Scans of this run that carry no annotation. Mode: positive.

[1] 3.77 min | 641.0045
95.0889	5
269.9942	6
540.0049	6
548.1772	5
552.9694	6
560.2579	8
602.0223	100
603.0403	19
606.2153	6
641.0043	18

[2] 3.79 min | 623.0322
393.9704	21
413.9761	14
415.9721	14
455.9869	19
475.9938	23
477.9889	39
540.0062	100
541.0084	13
558.0165	31
623.0317	98

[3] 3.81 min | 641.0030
212.1018	5
519.9990	6
542.2576	8
543.2501	5
602.0231	100
603.0298	13
637.9786	5
640.9990	20

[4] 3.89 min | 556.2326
133.9764	4
184.0808	8
253.1848	4
394.2463	4
415.1017	4
554.2515	11
556.2313	100

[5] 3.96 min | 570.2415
184.0725	8
309.2194	3
491.3253	4
500.2403	4
518.2504	7
534.2280	4
536.2626	6
552.2267	10
554.2776	4
570.2406	100

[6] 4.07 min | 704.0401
193.9921	7
394.9936	5
584.3254	5
591.2812	5
602.0121	11
603.0349	5
622.0232	7
644.0122	100
645.0164	18

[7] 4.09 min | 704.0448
142.9495	5
188.0318	5
434.1042	4
561.2827	4
592.2699	5
602.0169	10
622.0245	6
644.0101	100
645.0158	13
646.0252	5

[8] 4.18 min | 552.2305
184.0748	13
252.1854	8
253.1919	5
491.2303	5
500.2418	7
516.1959	5
534.2177	9
535.2225	6
536.2257	6
552.2280	100

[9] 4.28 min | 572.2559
209.1315	31
238.0719	49
248.0953	44
253.1949	100
255.2113	65
271.2061	57
377.2825	62
502.2973	93
503.2997	30
520.3083	31

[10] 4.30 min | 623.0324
331.9528	10
393.9702	18
413.9758	12
415.9713	13
455.9864	17
475.9932	19
477.9873	34
540.0052	92
558.0157	30
623.0311	100

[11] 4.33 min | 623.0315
393.9699	20
413.9769	12
415.9742	11
455.9868	17
475.9935	20
477.9897	35
540.0064	93
541.0089	11
558.0167	33
623.0325	100

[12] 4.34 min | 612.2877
184.0731	3
256.0172	2
415.3174	3
516.1825	3
560.3010	2
576.2842	2
594.2797	7
609.2544	2
610.2791	2
612.2875	100

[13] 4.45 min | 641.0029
133.9695	10
207.0498	11
517.9849	12
518.0248	16
527.2336	11
536.2208	18
542.2470	12
602.0211	100
603.0105	20
604.0102	13

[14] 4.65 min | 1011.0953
464.2831	72
465.2876	21
482.2937	36
483.2959	12
500.3042	68
501.3068	23
522.2866	100
523.2901	30
524.2879	10
999.6019	15

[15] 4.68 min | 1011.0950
464.2827	68
465.2864	21
482.2935	38
500.3036	84
501.3087	23
504.2754	9
522.2852	100
523.2891	28
524.2913	9
999.5961	14

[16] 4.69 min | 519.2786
148.0037	60
339.2685	23
397.2717	38
464.2838	98
465.2860	33
466.2817	12
486.2642	100
487.2684	10
502.2302	19
504.2758	58

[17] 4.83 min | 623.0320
331.9550	11
393.9712	20
413.9776	14
415.9728	12
455.9872	19
475.9938	21
477.9886	37
540.0059	96
558.0170	33
623.0322	100

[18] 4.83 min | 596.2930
148.0041	2
464.2806	1
526.2885	2
542.2673	1
560.2757	1
561.2704	1
578.2825	11
579.2822	3
580.2869	1
596.2926	100

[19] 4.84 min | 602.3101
111.0857	1
151.0405	1
184.0747	1
558.2303	1
576.2386	1
596.2961	3
597.2926	2
599.2941	2
600.2838	4
602.3104	100

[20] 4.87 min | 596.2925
214.0904	5
283.0252	6
327.1834	6
518.2012	18
519.2034	7
560.2695	11
578.2812	9
579.2868	14
594.3121	10
596.2965	100

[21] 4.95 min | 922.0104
472.3032	100
473.3048	25
474.3119	7
922.0063	37

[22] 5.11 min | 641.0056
133.9711	11
184.0748	24
254.9460	10
257.1981	11
397.2248	10
455.9902	10
518.0022	9
593.9836	10
602.0226	100
639.3794	13

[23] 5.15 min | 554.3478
104.1083	21
184.0721	100
185.0749	13
238.0869	6
239.0945	9
256.1031	8
282.1135	6
312.1224	20
340.1483	6
554.3411	6

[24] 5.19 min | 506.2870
148.0043	100
150.0006	4
363.2650	3
488.2801	73
489.2841	18

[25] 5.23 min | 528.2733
184.0762	3
193.1139	3
283.0545	3
306.9818	3
460.1815	3
461.2175	3
508.2916	3
528.2741	100

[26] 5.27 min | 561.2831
142.9382	95
179.0723	4
365.3208	6
441.3407	5
479.3093	4
520.2438	5
528.3096	12
540.2631	7
541.2861	5
561.2823	100

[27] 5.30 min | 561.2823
142.9403	100
143.9372	8
148.0028	43
160.9518	8
163.1470	8
441.3328	9
528.3091	47
529.3320	8
546.3221	7
561.2831	90

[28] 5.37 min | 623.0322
393.9705	17
413.9763	12
415.9737	11
455.9876	17
475.9931	18
477.9888	33
540.0059	90
541.0076	9
558.0170	30
623.0321	100

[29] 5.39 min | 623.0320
331.9539	11
393.9694	21
413.9759	13
415.9719	13
455.9869	20
475.9932	21
477.9892	37
540.0052	95
558.0147	32
623.0309	100

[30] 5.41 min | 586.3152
133.1012	3
209.1113	3
398.8080	3
558.0122	7
583.2838	4
584.3109	4
586.3146	100

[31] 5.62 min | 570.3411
104.1045	11
125.0031	5
177.0479	5
184.0740	100
201.1657	7
211.1509	5
256.0995	10
268.9228	5
339.2679	6
464.2799	8

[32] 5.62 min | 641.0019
133.0872	31
184.0738	42
185.0364	21
602.0298	100

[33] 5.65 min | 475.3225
97.0294	4
145.1125	5
161.1371	6
250.1727	6
269.0528	4
276.0233	4
403.7149	4
430.1345	6
473.3229	10
475.3259	100

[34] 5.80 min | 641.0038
123.1163	29
183.0729	31
184.0760	75
186.0768	32
303.1690	41
459.3130	36
602.0276	100

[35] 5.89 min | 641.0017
184.0716	86
185.0767	36
532.9460	18
602.0301	100
638.4207	20
638.9848	18
640.9923	28

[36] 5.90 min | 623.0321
331.9522	12
393.9692	22
413.9760	15
415.9728	13
455.9871	21
475.9933	24
477.9875	38
540.0052	100
558.0165	33
623.0311	93

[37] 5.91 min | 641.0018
133.9698	22
184.0716	66
208.0563	21
381.1507	22
544.3369	24
602.0176	100
603.0154	41
638.4124	27

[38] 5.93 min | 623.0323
331.9536	13
393.9714	21
413.9764	13
415.9716	14
455.9871	17
475.9937	22
477.9896	38
540.0056	100
558.0171	31
623.0320	100

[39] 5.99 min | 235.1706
101.0207	5
105.0714	7
163.0830	10
176.1277	6
179.1068	100
180.1092	18
193.1268	7
205.1254	5
219.1388	8
235.1690	79

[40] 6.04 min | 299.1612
95.0841	7
143.0854	6
178.9581	6
184.0743	8
186.2175	8
234.1907	7
256.1765	5
299.1628	100

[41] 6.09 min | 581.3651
124.1214	1
183.0004	1
184.0742	28
185.0766	2
199.0967	2
243.1215	2
274.1516	1
357.1538	1
461.2352	1
581.3649	100

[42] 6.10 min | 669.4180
184.0731	11
259.0845	2
357.1441	2
397.2953	3
509.0201	2
602.0221	3
622.0273	12
623.0258	3
624.0396	2
669.4176	100

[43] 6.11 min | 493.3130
127.0384	2
133.9733	2
155.0671	3
184.0752	21
215.0840	2
243.1204	2
371.1741	2
379.2507	2
491.3745	2
493.3147	100

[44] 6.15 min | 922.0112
133.9892	3
178.9912	3
184.0745	6
277.1418	3
299.1598	3
363.1224	3
518.2906	3
644.0101	11
789.9929	3
922.0107	100

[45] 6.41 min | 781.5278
184.0736	10
284.1742	1
371.1505	1
429.2943	2
778.5735	1
779.5636	1
781.5284	100

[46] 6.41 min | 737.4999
118.9664	1
177.1087	1
184.0739	4
206.9075	1
236.0605	1
244.8888	1
273.1002	1
451.2447	1
737.5015	100

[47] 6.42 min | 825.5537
133.0842	7
142.8937	2
164.9328	2
175.0372	2
184.0748	10
185.0734	2
321.1006	2
622.0316	3
644.0245	4
825.5552	100

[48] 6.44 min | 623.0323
393.9702	24
413.9762	13
415.9723	15
455.9871	21
475.9959	22
477.9891	39
540.0062	100
541.0089	12
558.0162	34
623.0312	100

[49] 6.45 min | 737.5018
184.0732	6
348.9565	1
368.1572	1
380.1865	1
550.9827	1
737.5027	100

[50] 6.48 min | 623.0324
393.9703	19
413.9778	14
415.9730	13
455.9892	19
475.9934	20
477.9897	38
540.0063	99
541.0109	12
558.0173	33
623.0321	100

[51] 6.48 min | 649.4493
125.0944	1
131.9805	1
136.0855	1
184.0721	15
185.0785	1
186.0698	1
250.0484	1
333.2000	1
469.1796	1
649.4503	100

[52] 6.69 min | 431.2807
133.0860	66
158.9737	32
173.0783	38
184.0724	58
221.1365	29
311.2953	90
371.1732	25
412.8491	24
429.3172	96
431.2819	100

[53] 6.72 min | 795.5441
177.1165	1
184.0718	2
399.2029	1
489.3576	2
613.3455	1
672.4299	2
673.4117	1
709.9607	1
729.9229	1
795.5428	100

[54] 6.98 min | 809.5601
129.0721	1
133.0834	2
177.0845	1
184.0735	20
185.0768	5
282.0304	1
602.0316	2
622.0295	2
751.3975	2
809.5598	100

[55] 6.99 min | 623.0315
331.9535	13
393.9703	23
413.9771	14
415.9723	14
455.9869	20
475.9938	24
477.9886	40
540.0059	100
558.0162	34
623.0318	83

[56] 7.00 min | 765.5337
133.0885	1
177.1077	1
178.1159	1
184.0717	2
371.2189	1
436.2686	1
437.2376	1
438.2081	1
753.5460	1
765.5333	100

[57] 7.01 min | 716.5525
133.0864	100
177.1108	38
184.0732	6
221.1354	22
309.1871	6
460.2906	6
503.3031	36
504.3187	11
535.4024	7
716.5534	12

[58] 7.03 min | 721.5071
177.1097	1
184.0727	2
436.2407	1
535.3991	1
536.3998	1
660.3958	1
721.5063	100

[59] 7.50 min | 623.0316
393.9705	23
413.9771	16
415.9719	17
455.9869	20
475.9941	23
477.9895	42
540.0054	100
541.0098	13
558.0175	36
623.0316	100

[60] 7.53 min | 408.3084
108.0426	9
136.0729	14
164.1023	13
178.1185	36
192.1341	19
206.1500	27
248.1604	8
250.1767	100
251.1789	15
266.1722	38

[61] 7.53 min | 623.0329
331.9531	12
393.9703	23
413.9753	15
415.9717	13
455.9860	19
475.9927	23
477.9886	44
540.0056	98
558.0151	31
623.0319	100

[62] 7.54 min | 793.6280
178.1199	10
184.0727	16
192.1329	8
206.1514	20
221.1748	80
222.1806	8
250.1775	100
251.1806	16
266.1718	26
406.2952	14

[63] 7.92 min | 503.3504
183.0826	7
259.1098	19
275.1041	7
277.1219	100
278.1269	10
289.1222	29
290.1265	7
317.1520	64
318.1554	16
335.1644	40

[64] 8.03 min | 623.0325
393.9705	23
413.9784	19
415.9732	14
455.9881	19
475.9933	23
477.9908	40
540.0065	100
541.0098	12
558.0175	34
623.0320	92

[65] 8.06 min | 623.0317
331.9545	11
393.9702	19
413.9762	13
415.9723	14
455.9867	19
475.9939	24
477.9893	36
540.0056	100
558.0176	32
623.0322	90

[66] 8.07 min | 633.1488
223.0649	24
225.0670	11
226.0591	11
285.0099	20
300.0630	15
301.0600	19
356.0864	13
357.0644	14
361.0247	12
633.1479	100

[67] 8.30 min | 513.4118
228.2361	5
256.2658	47
257.2595	6
283.2621	22
511.3027	16
513.4121	100

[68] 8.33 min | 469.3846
161.0147	4
184.2056	5
188.0118	5
197.0746	5
212.2469	5
230.2467	6
284.2628	6
354.2744	4
467.3241	6
469.3870	100

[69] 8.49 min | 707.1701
167.0559	9
223.0627	9
299.0615	14
300.0649	11
301.0600	9
355.0723	13
357.0691	18
359.0241	14
361.0277	10
707.1676	100

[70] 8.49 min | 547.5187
210.1859	100
211.1861	13
227.2120	24
282.2789	3
530.4927	6

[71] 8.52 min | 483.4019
214.1846	4
256.2364	3
317.1497	16
441.2978	5
483.4020	100

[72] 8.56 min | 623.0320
331.9543	13
393.9711	25
413.9763	17
415.9731	16
455.9880	20
475.9937	23
477.9895	40
540.0062	100
558.0172	37
623.0317	100

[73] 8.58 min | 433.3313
149.0234	62
150.0259	9
183.0834	7
184.0860	8
259.1111	15
277.1229	100
278.1244	24
279.1310	10
319.1712	9
320.1718	6

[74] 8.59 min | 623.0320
393.9706	19
413.9785	14
415.9725	12
455.9882	15
475.9935	20
477.9897	38
540.0065	92
541.0084	10
558.0173	30
623.0323	100

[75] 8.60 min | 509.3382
256.2632	19
274.2734	5
278.1325	6
283.2665	11
321.1798	6
396.8218	4
507.3336	5
509.3377	100

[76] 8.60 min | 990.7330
277.1220	24
319.1696	67
320.1701	20
375.2341	100
376.2376	27
377.2291	6
431.2951	49
432.2955	16
487.3601	15
509.3398	22

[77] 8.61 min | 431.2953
149.0249	71
155.0179	6
183.0858	9
234.0941	7
249.1287	6
259.1162	12
277.1243	100
278.1250	20
375.2436	6
429.3148	11

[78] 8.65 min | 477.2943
147.1156	8
251.0476	11
253.0425	100
254.0440	7
271.0552	13
307.1116	6
309.1022	61
327.1244	8
363.1751	6
365.1682	19

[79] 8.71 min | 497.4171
104.0413	6
137.1329	8
150.1107	4
230.2394	4
302.2159	5
315.2079	6
497.4159	100

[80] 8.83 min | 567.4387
281.2971	11
282.2771	47
283.2843	17
299.3052	9
300.3106	6
309.3221	6
310.3116	66
311.3161	7
327.3373	8
567.4377	100

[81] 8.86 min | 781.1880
297.0786	15
299.0588	24
300.0642	16
301.0638	15
355.0729	24
356.0770	21
357.0662	38
358.0700	14
360.0255	12
781.1901	100

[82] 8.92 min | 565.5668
191.1791	10
282.2820	100
283.2813	15
299.3050	22
309.3241	14
310.3087	96
311.3148	33
312.3250	7
327.3379	13
563.3730	7

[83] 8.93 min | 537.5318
127.0763	3
137.1292	3
207.0993	7
281.2929	12
282.2783	100
283.2836	13
299.3061	15
307.1071	3
309.1036	4
363.1707	8

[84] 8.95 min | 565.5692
128.0692	5
281.2999	11
282.2783	81
283.2814	18
299.3037	19
300.3098	5
309.3210	12
310.3106	100
311.3121	20
327.3438	5

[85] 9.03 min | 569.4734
111.0828	6
189.0914	5
282.2777	17
283.2745	20
284.2863	8
310.3248	7
311.3079	9
490.0019	7
569.4725	100

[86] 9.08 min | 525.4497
165.0864	5
190.9059	5
250.2561	5
264.2657	5
270.2430	15
343.2500	5
523.4496	6
525.4495	100

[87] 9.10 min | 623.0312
331.9548	11
393.9704	21
413.9774	15
415.9719	13
455.9868	20
475.9937	25
477.9904	38
540.0067	100
558.0182	33
623.0322	93

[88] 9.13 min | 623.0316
393.9705	22
413.9770	14
415.9723	13
455.9882	18
475.9941	22
477.9886	37
540.0065	100
541.0103	11
558.0168	33
623.0324	96

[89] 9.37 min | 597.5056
109.1041	4
191.1841	3
295.1266	3
300.9605	3
310.3071	8
311.3089	11
313.2794	3
501.0080	3
595.4992	5
597.5058	100

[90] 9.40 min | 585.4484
308.2923	10
310.3161	11
413.9707	6
455.9885	13
475.9961	12
531.3871	7
558.0202	38
583.4315	22
583.4845	25
585.4483	100

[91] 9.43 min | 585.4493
165.0896	5
280.2622	4
282.2794	5
283.2932	4
308.2998	6
312.3149	3
558.0118	19
559.0137	4
583.4904	10
585.4477	100

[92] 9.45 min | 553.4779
171.1193	3
205.0840	2
253.1111	2
296.2630	4
298.2724	3
299.1523	2
550.6290	11
551.3696	3
551.6309	11
553.4792	100

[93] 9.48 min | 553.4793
135.1194	3
178.1013	3
269.2536	2
282.2829	8
283.2573	3
385.2979	3
550.6252	20
551.3471	3
551.6306	17
553.4780	100

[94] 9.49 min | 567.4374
281.2964	17
282.2786	100
283.2805	29
299.3065	20
309.3254	10
310.3105	87
311.3076	38
327.3393	17
328.3393	9
567.4350	11

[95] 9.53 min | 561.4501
207.1040	34
209.1184	100
210.1197	14
231.1399	18
237.1139	57
263.1660	13
282.2809	12
291.1606	14
559.5168	24
561.4465	10

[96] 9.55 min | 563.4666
153.0544	11
181.0483	9
191.1057	13
207.0997	14
209.1167	100
210.1230	12
231.1374	15
237.1122	63
282.2813	35
310.3109	43

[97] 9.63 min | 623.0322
393.9710	20
413.9768	14
415.9730	13
455.9873	17
475.9949	25
477.9895	37
540.0071	100
541.0101	10
558.0184	34
623.0331	100

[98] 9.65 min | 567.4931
281.2917	5
282.2786	23
283.2819	4
299.3066	7
309.3294	6
310.3097	15
311.3134	4
327.3383	5
564.3723	2
567.4957	100

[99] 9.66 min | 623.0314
393.9706	23
413.9776	14
415.9720	14
455.9859	21
475.9942	23
477.9897	40
540.0057	100
541.0085	12
558.0159	32
623.0314	98

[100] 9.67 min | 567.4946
281.2990	5
282.2788	15
283.2822	2
284.2875	1
299.3075	4
309.3298	4
310.3096	13
311.3089	2
327.3342	3
567.4954	100

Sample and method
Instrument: maXis
Method: positive ESI, C18, maXis qTOF
Run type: standard
Material: taurodeoxycholic acid standard
Study: BileAcid - AnimalExtracts 88 positive
